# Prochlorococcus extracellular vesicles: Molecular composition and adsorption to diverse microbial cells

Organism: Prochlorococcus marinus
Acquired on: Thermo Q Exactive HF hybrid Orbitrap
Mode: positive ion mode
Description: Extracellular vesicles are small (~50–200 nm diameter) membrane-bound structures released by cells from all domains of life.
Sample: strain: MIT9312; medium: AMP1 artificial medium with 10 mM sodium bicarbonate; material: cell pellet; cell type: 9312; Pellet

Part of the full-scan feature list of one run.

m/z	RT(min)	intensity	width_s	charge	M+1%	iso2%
234.918	2.31	4.1e5	26	-	-	-
168.946	2.31	3.0e5	23	-	-	-
184.170	2.31	3.0e5	10	-	-	-
284.207	2.31	2.8e5	7	-	-	-
186.149	2.31	2.7e5	8	-	-	-
245.186	2.31	2.1e5	27	-	-	-
441.332	2.31	1.1e5	8	-	-	-
355.132	2.31	8.1e4	8	-	-	-
244.154	2.31	8.1e4	6	-	-	-
208.939	2.31	7.3e4	29	-	-	-
402.270	2.31	7.0e4	5	-	-	-
84.058	2.31	6.3e4	10	-	-	-
341.037	2.31	5.7e4	32	-	-	-
215.125	2.33	5.4e5	8	-	-	-
520.333	2.33	2.8e5	8	1	31	-
193.144	2.33	2.5e5	7	-	-	-
623.250	2.33	2.3e5	9	1	41	-
107.967	2.33	2.2e5	43	-	-	-
237.105	2.33	1.7e5	8	-	-	-
342.121	2.33	1.7e5	8	-	-	-
218.175	2.33	1.6e5	8	-	-	-
207.017	2.33	8.8e4	37	-	-	-
210.170	2.33	8.1e4	4	-	-	-
146.925	2.33	6.3e4	25	-	-	-
190.032	2.33	6.3e4	4	-	-	-
125.090	2.33	6.1e4	36	-	-	-
294.952	2.33	5.8e4	34	-	-	-
123.075	2.33	5.6e4	29	-	-	-
481.262	2.35	1.5e5	9	-	-	-
358.243	2.35	1.4e5	7	-	-	-
225.197	2.35	9.3e4	144	-	-	-
233.038	2.35	7.7e4	9	-	-	-
223.154	2.36	5.7e5	7	-	-	-
245.136	2.36	4.0e5	9	-	-	-
191.031	2.36	3.3e5	7	-	-	-
158.118	2.36	1.1e5	19	-	-	-
358.208	2.36	6.5e4	4	-	-	-
295.111	2.36	6.4e4	4	-	-	-
437.236	2.38	5.7e5	7	1	18	-
314.217	2.38	4.3e5	6	-	-	-
297.191	2.38	2.3e5	6	-	-	-
319.173	2.38	2.3e5	7	-	-	-
265.189	2.38	2.1e5	42	-	-	-
219.113	2.38	2.0e5	8	-	-	-
453.210	2.38	1.8e5	7	-	-	-
415.254	2.38	1.6e5	6	-	-	-
516.302	2.38	1.4e5	8	-	-	-
202.086	2.38	1.4e5	8	-	-	-
95.086	2.38	9.3e4	26	-	-	-
347.226	2.38	7.5e4	6	-	-	-
223.977	2.38	7.3e4	36	-	-	-
233.165	2.38	6.6e4	5	-	-	-
472.276	2.39	3.1e5	7	-	-	-
232.090	2.39	1.6e5	9	-	-	-
314.181	2.39	1.1e5	6	-	-	-
614.464	2.39	7.4e4	8	-	-	-
316.223	2.39	6.6e4	5	-	-	-
226.180	2.41	5.3e5	9	1	12	-
371.228	2.41	4.5e5	7	1	22	-
266.223	2.41	4.3e5	147	1	17	-
311.106	2.41	2.5e5	8	-	-	-
266.173	2.41	1.5e5	7	-	-	-
198.149	2.41	1.1e5	26	-	-	-
257.074	2.41	6.9e4	9	-	-	-
199.157	2.41	6.3e4	7	-	-	-
334.158	2.42	6.0e5	8	1	19	-
270.191	2.42	5.2e5	6	-	-	-
105.043	2.42	4.0e5	6	-	-	-
261.069	2.42	3.2e5	9	-	-	-
409.183	2.42	3.0e5	7	-	-	-
244.191	2.42	2.6e5	8	-	-	-
433.205	2.42	1.4e5	8	-	-	-
212.033	2.42	1.3e5	42	-	-	-
340.882	2.42	1.3e5	18	-	-	-
184.920	2.42	9.1e4	38	-	-	-
223.181	2.42	7.6e4	43	-	-	-
223.192	2.42	6.8e4	41	-	-	-
477.231	2.42	6.5e4	5	-	-	-
184.133	2.42	6.0e4	16	-	-	-
365.157	2.44	5.4e5	7	-	-	-
334.097	2.44	2.4e5	8	-	-	-
335.142	2.44	1.8e5	8	-	-	-
237.069	2.44	1.2e5	6	-	-	-
180.063	2.44	9.0e4	7	-	-	-
411.223	2.44	7.7e4	4	-	-	-
154.123	2.44	7.4e4	10	-	-	-
274.165	2.44	7.4e4	4	-	-	-
180.113	2.44	6.6e4	35	-	-	-
201.110	2.46	4.1e5	8	-	-	-
428.249	2.46	4.0e5	8	1	21	-
106.087	2.46	3.4e5	23	-	-	-
229.191	2.46	3.1e5	15	-	-	-
163.123	2.46	1.5e5	13	-	-	-
251.173	2.46	1.3e5	18	-	-	-
181.122	2.46	1.0e5	7	-	-	-
189.048	2.46	8.7e4	8	-	-	-
122.007	2.46	7.3e4	36	-	-	-
514.324	2.46	5.6e4	4	-	-	-
235.054	2.47	4.2e5	7	-	-	-
136.076	2.47	1.8e5	8	-	-	-
385.110	2.47	1.2e5	5	-	-	-
137.060	2.47	1.2e5	7	-	-	-
367.196	2.49	2.0e5	7	-	-	-
226.165	2.49	1.3e5	5	-	-	-
252.207	2.49	1.1e5	15	-	-	-
221.128	2.49	7.4e4	44	-	-	-
296.045	2.49	6.6e4	29	-	-	-
152.107	2.49	6.5e4	20	-	-	-
219.059	2.50	4.9e5	9	-	-	-
389.178	2.50	1.9e5	7	-	-	-
367.094	2.50	1.1e5	20	-	-	-
176.093	2.50	8.4e4	42	-	-	-
98.097	2.50	7.7e4	9	-	-	-
271.238	2.50	6.4e4	6	-	-	-
207.059	2.52	6.0e5	8	1	12	-
353.936	2.52	5.4e5	41	-	-	-
231.170	2.52	4.8e5	10	-	-	-
267.080	2.52	4.1e5	6	-	-	-
230.140	2.52	3.9e5	10	-	-	-
384.223	2.52	3.6e5	8	1	23	-
320.143	2.52	3.3e5	7	1	19	-
449.147	2.52	2.1e5	34	-	-	-
188.093	2.52	1.9e5	47	-	-	-
203.064	2.52	1.8e5	8	-	-	-
251.085	2.52	1.8e5	10	-	-	-
167.079	2.52	1.7e5	34	-	-	-
165.102	2.52	1.6e5	14	-	-	-
189.102	2.52	1.6e5	7	-	-	-
303.142	2.52	1.3e5	7	-	-	-
140.107	2.52	1.1e5	26	-	-	-
177.077	2.52	1.0e5	19	-	-	-
157.108	2.52	1.0e5	42	-	-	-
206.104	2.52	9.2e4	17	-	-	-
229.105	2.52	9.1e4	5	-	-	-
208.133	2.52	9.1e4	40	-	-	-
144.102	2.52	9.1e4	27	-	-	-
215.094	2.52	8.7e4	7	-	-	-
381.110	2.52	8.4e4	34	-	-	-
169.980	2.52	7.8e4	9	-	-	-
134.064	2.52	7.6e4	6	-	-	-
186.113	2.52	7.1e4	7	-	-	-
162.103	2.52	6.9e4	42	-	-	-
169.072	2.52	6.9e4	15	-	-	-
111.075	2.52	6.9e4	17	-	-	-
195.149	2.52	6.4e4	9	-	-	-
103.098	2.52	6.3e4	37	-	-	-
205.108	2.52	6.2e4	11	-	-	-
151.035	2.52	5.8e4	19	-	-	-
103.131	2.52	5.8e4	9	-	-	-
404.032	2.52	5.6e4	10	-	-	-
664.457	2.52	5.5e4	7	-	-	-
156.113	2.52	5.4e4	9	-	-	-
100.076	2.53	5.8e5	25	-	-	-
215.175	2.53	1.3e5	7	-	-	-
309.041	2.53	1.1e5	20	-	-	-
101.108	2.53	9.6e4	43	-	-	-
99.067	2.53	8.9e4	35	-	-	-
112.076	2.53	7.2e4	40	-	-	-
150.112	2.53	7.1e4	36	-	-	-
96.064	2.53	6.8e4	6	-	-	-
129.139	2.53	5.7e4	26	-	-	-
177.102	2.55	4.0e5	7	-	-	-
323.170	2.55	3.3e5	7	-	-	-
281.150	2.55	2.4e5	6	-	-	-
186.149	2.55	2.3e5	6	-	-	-
254.150	2.55	1.5e5	8	-	-	-
180.035	2.55	1.1e5	19	-	-	-
156.102	2.55	7.8e4	17	-	-	-
251.991	2.55	7.5e4	19	-	-	-
373.093	2.55	7.0e4	29	-	-	-
199.119	2.55	6.9e4	7	-	-	-
272.295	2.57	2.7e5	30	-	-	-
488.308	2.57	2.0e5	7	-	-	-
265.031	2.57	1.8e5	4	-	-	-
212.164	2.57	1.5e5	28	-	-	-
259.115	2.57	1.5e5	6	-	-	-
495.245	2.57	1.1e5	4	-	-	-
237.233	2.57	1.1e5	147	-	-	-
231.084	2.57	7.1e4	4	-	-	-
392.097	2.57	5.6e4	5	-	-	-
216.159	2.58	5.5e5	7	-	-	-
187.094	2.58	4.6e5	4	-	-	-
165.112	2.58	3.7e5	6	-	-	-
263.085	2.58	2.2e5	10	-	-	-
419.232	2.58	2.1e5	6	-	-	-
299.149	2.58	1.8e5	6	-	-	-
113.082	2.58	1.3e5	49	-	-	-
306.127	2.58	1.2e5	4	-	-	-
176.128	2.60	4.5e5	5	-	-	-
230.059	2.60	4.5e5	4	-	-	-
366.176	2.60	4.3e5	5	-	-	-
141.066	2.60	3.4e5	6	-	-	-
340.197	2.60	2.8e5	5	-	-	-
235.015	2.60	2.5e5	5	-	-	-
360.202	2.60	2.3e5	6	-	-	-
184.133	2.60	1.9e5	6	-	-	-
276.041	2.60	1.7e5	4	-	-	-
254.059	2.60	1.6e5	6	-	-	-
238.118	2.60	1.2e5	7	-	-	-
452.147	2.60	1.1e5	33	-	-	-
